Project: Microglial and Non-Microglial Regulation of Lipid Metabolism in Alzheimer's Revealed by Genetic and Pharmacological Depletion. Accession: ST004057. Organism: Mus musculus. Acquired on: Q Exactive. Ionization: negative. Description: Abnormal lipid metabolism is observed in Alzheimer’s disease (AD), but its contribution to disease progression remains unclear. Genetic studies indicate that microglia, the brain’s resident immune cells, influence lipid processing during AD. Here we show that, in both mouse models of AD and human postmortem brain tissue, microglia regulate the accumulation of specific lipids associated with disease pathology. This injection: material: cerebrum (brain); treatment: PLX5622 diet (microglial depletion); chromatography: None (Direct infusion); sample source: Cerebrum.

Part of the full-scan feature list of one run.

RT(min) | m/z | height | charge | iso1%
0.53 | 862.605 | 6.9e5 | 1 | 63
0.53 | 736.483 | 6.7e5 | 2 | 92
0.53 | 767.540 | 6.3e5 | - | -
0.53 | 881.515 | 6.1e5 | - | -
0.53 | 833.515 | 6.1e5 | - | -
0.53 | 878.495 | 6.0e5 | 1 | 65
0.53 | 806.545 | 5.6e5 | - | -
0.53 | 726.499 | 5.3e5 | 1 | 72
0.53 | 748.483 | 5.2e5 | 2 | 113
0.53 | 724.483 | 5.1e5 | 2 | 100
0.53 | 760.484 | 4.9e5 | 2 | 98
0.53 | 812.541 | 4.9e5 | - | -
0.53 | 814.558 | 4.8e5 | 1 | 48
0.53 | 726.541 | 4.7e5 | 1 | 49
0.53 | 735.476 | 4.7e5 | 2 | 81
0.53 | 886.604 | 4.6e5 | - | -
0.53 | 763.508 | 4.0e5 | - | -
0.53 | 674.482 | 3.9e5 | - | -
0.53 | 728.009 | 3.9e5 | - | -
0.53 | 721.500 | 3.5e5 | 1 | 54
0.53 | 713.491 | 3.1e5 | 2 | 75
0.53 | 822.540 | 3.1e5 | - | -
0.53 | 728.558 | 3.0e5 | - | -
0.53 | 844.605 | 3.0e5 | - | -
0.53 | 772.483 | 3.0e5 | 2 | 106
0.53 | 723.978 | 2.9e5 | - | -
0.53 | 834.568 | 2.8e5 | 1 | 62
0.53 | 876.585 | 2.7e5 | - | -
0.53 | 744.552 | 2.6e5 | - | -
0.53 | 650.401 | 2.5e5 | - | -
0.53 | 712.484 | 2.5e5 | - | -
0.53 | 792.542 | 2.5e5 | - | -
0.53 | 893.618 | 2.4e5 | - | -
0.53 | 784.484 | 2.3e5 | 1 | 50
0.53 | 749.530 | 2.2e5 | - | -
0.53 | 774.496 | 2.1e5 | - | -
0.53 | 776.556 | 1.9e5 | 1 | 54
0.53 | 877.624 | 1.9e5 | - | -
0.53 | 794.567 | 1.9e5 | - | -
0.53 | 850.568 | 1.8e5 | 1 | 52
0.53 | 850.521 | 1.7e5 | - | -
0.53 | 678.463 | 1.7e5 | - | -
0.53 | 759.476 | 1.6e5 | - | -
0.53 | 710.467 | 1.6e5 | - | -
0.53 | 913.578 | 1.6e5 | - | -
0.53 | 870.620 | 1.5e5 | - | -
0.53 | 907.531 | 1.4e5 | - | -
0.53 | 678.400 | 1.3e5 | - | -
0.53 | 867.504 | 1.2e5 | - | -
0.53 | 685.515 | 1.2e5 | 1 | 49
0.53 | 795.514 | 1.1e5 | - | -
0.53 | 746.468 | 1.0e5 | - | -
0.53 | 866.588 | 1.0e5 | - | -
0.53 | 717.524 | 8.5e4 | - | -
0.53 | 759.535 | 8.1e4 | - | -
0.53 | 758.970 | 7.3e4 | - | -
0.53 | 834.473 | 7.3e4 | - | -
0.53 | 819.534 | 7.2e4 | - | -
0.53 | 834.269 | 6.3e4 | - | -
0.53 | 573.328 | 6.3e4 | - | -
0.53 | 565.518 | 6.2e4 | - | -
0.53 | 817.500 | 5.9e4 | - | -
0.54 | 747.978 | 3.2e5 | - | -
0.54 | 902.637 | 1.5e5 | 1 | 57
0.54 | 771.978 | 1.4e5 | - | -
0.54 | 889.578 | 8.8e4 | - | -
0.54 | 783.498 | 7.6e4 | - | -
0.54 | 853.576 | 7.1e4 | - | -
0.54 | 669.455 | 6.5e4 | - | -
0.54 | 772.546 | 6.0e4 | - | -
0.55 | 569.308 | 5.4e4 | - | -
0.56 | 864.612 | 6.2e4 | - | -
0.58 | 813.581 | 5.5e4 | - | -
0.58 | 758.386 | 1.3e5 | - | -
0.58 | 633.331 | 7.9e4 | - | -
0.58 | 601.360 | 7.5e4 | - | -
0.58 | 822.576 | 6.6e4 | - | -
0.58 | 997.825 | 5.7e4 | - | -
0.58 | 564.534 | 5.7e4 | - | -
0.58 | 709.941 | 5.5e4 | - | -
0.58 | 804.573 | 5.4e4 | - | -
0.59 | 584.415 | 5.7e4 | - | -
0.60 | 758.468 | 5.8e4 | - | -
0.60 | 703.192 | 5.4e4 | - | -
0.61 | 783.978 | 9.1e4 | - | -
0.61 | 696.465 | 6.6e4 | - | -
0.63 | 836.532 | 7.3e6 | 1 | 17
0.63 | 811.530 | 1.6e6 | 1 | 30
0.63 | 857.465 | 6.0e5 | - | -
0.63 | 745.483 | 4.1e5 | - | -
0.63 | 825.545 | 3.5e5 | - | -
0.63 | 786.390 | 2.5e5 | - | -
0.63 | 771.392 | 2.5e5 | - | -
0.63 | 784.985 | 1.9e5 | - | -
0.63 | 805.518 | 1.9e5 | - | -
0.63 | 888.479 | 1.8e5 | - | -
0.63 | 908.638 | 1.8e5 | - | -
0.63 | 828.458 | 1.8e5 | - | -
0.63 | 843.592 | 1.7e5 | - | -
0.63 | 759.977 | 1.6e5 | - | -
0.63 | 776.557 | 1.6e5 | - | -
0.63 | 835.570 | 1.4e5 | - | -
0.63 | 768.543 | 1.3e5 | - | -
0.63 | 785.550 | 1.2e5 | - | -
0.63 | 712.986 | 1.2e5 | - | -
0.63 | 818.579 | 1.2e5 | - | -
0.63 | 745.556 | 1.0e5 | - | -
0.63 | 983.810 | 8.7e4 | 1 | 63
0.63 | 864.614 | 8.6e4 | - | -
0.63 | 660.386 | 8.5e4 | - | -
0.63 | 701.528 | 7.9e4 | - | -
0.63 | 914.581 | 7.6e4 | - | -
0.63 | 602.426 | 7.4e4 | - | -
0.63 | 891.593 | 7.0e4 | - | -
0.63 | 756.589 | 6.6e4 | - | -
0.63 | 678.472 | 6.6e4 | - | -
0.63 | 597.473 | 6.3e4 | - | -
0.63 | 834.617 | 6.2e4 | - | -
0.64 | 808.511 | 3.7e5 | - | -
0.64 | 773.993 | 3.1e5 | 1 | 28
0.64 | 833.551 | 2.9e5 | - | -
0.64 | 723.476 | 2.5e5 | - | -
0.64 | 796.484 | 1.2e5 | - | -
0.64 | 892.530 | 1.1e5 | - | -
0.64 | 841.565 | 1.0e5 | - | -
0.64 | 902.600 | 9.6e4 | - | -
0.64 | 912.565 | 9.3e4 | - | -
0.64 | 739.169 | 8.2e4 | - | -
0.64 | 755.576 | 6.6e4 | - | -
0.64 | 801.545 | 6.2e4 | - | -
0.64 | 917.536 | 5.9e4 | - | -
0.64 | 783.435 | 5.9e4 | - | -
0.64 | 958.790 | 5.7e4 | - | -
0.65 | 626.949 | 6.5e4 | - | -
0.65 | 974.552 | 5.3e4 | - | -
0.66 | 785.993 | 8.4e4 | - | -
0.66 | 918.489 | 6.9e4 | - | -
0.66 | 671.463 | 5.8e4 | - | -
0.68 | 734.470 | 1.6e5 | - | -
0.68 | 746.970 | 9.6e4 | - | -
0.68 | 617.329 | 6.0e4 | - | -
0.68 | 790.478 | 5.4e4 | - | -
0.69 | 773.490 | 3.1e5 | - | -
0.69 | 666.343 | 8.1e4 | - | -
0.69 | 783.978 | 7.0e4 | - | -
0.69 | 721.461 | 6.2e4 | - | -
0.71 | 659.383 | 3.1e5 | - | -
0.71 | 834.568 | 2.0e5 | - | -
0.71 | 630.375 | 1.4e5 | - | -
0.71 | 722.511 | 1.2e5 | - | -
0.71 | 710.970 | 8.9e4 | - | -
0.71 | 856.506 | 6.3e4 | - | -
0.72 | 720.857 | 6.6e4 | - | -
0.72 | 755.374 | 6.0e4 | - | -
0.72 | 864.614 | 5.6e4 | - | -
0.72 | 758.969 | 6.3e4 | - | -
0.72 | 858.620 | 5.9e4 | - | -
0.73 | 938.830 | 5.5e4 | - | -
0.74 | 780.528 | 1.4e5 | - | -
0.74 | 678.463 | 1.3e5 | - | -
0.74 | 759.476 | 1.2e5 | - | -
0.74 | 732.479 | 1.2e5 | - | -
0.74 | 835.487 | 9.8e4 | - | -
0.74 | 599.319 | 7.8e4 | - | -
0.74 | 812.443 | 7.8e4 | - | -
0.74 | 647.236 | 6.6e4 | - | -
0.74 | 666.441 | 6.4e4 | - | -
0.75 | 827.455 | 3.8e5 | - | -
0.75 | 632.327 | 2.1e5 | - | -
0.75 | 943.537 | 1.9e5 | - | -
0.75 | 742.385 | 1.1e5 | - | -
0.75 | 576.952 | 1.1e5 | - | -
0.75 | 659.944 | 9.0e4 | - | -
0.75 | 892.927 | 8.3e4 | - | -
0.75 | 553.278 | 6.8e4 | - | -
0.75 | 781.515 | 6.0e4 | - | -
0.75 | 696.335 | 5.7e4 | - | -
0.75 | 681.355 | 5.5e4 | - | -
0.76 | 801.402 | 1.1e5 | - | -
0.76 | 563.118 | 5.5e4 | - | -
0.79 | 692.940 | 9.0e4 | - | -
0.79 | 643.552 | 7.1e4 | - | -
0.79 | 722.450 | 6.0e4 | - | -
0.79 | 974.551 | 5.8e4 | - | -
0.79 | 908.534 | 5.5e4 | - | -
0.79 | 785.992 | 7.7e4 | - | -
0.79 | 973.834 | 6.9e4 | - | -
0.79 | 816.401 | 6.6e4 | - | -
0.79 | 666.343 | 6.2e4 | - | -
0.79 | 655.292 | 6.0e4 | - | -
0.79 | 875.609 | 6.0e4 | - | -
0.79 | 726.943 | 5.8e4 | - | -
0.80 | 925.922 | 6.5e4 | - | -
0.80 | 594.961 | 5.5e4 | - | -
0.83 | 903.639 | 5.4e4 | - | -
0.84 | 834.567 | 1.5e5 | 1 | 54
0.84 | 840.529 | 1.0e5 | - | -
0.84 | 719.398 | 6.4e4 | - | -
0.84 | 801.544 | 6.3e4 | - | -
0.84 | 864.617 | 6.1e4 | - | -
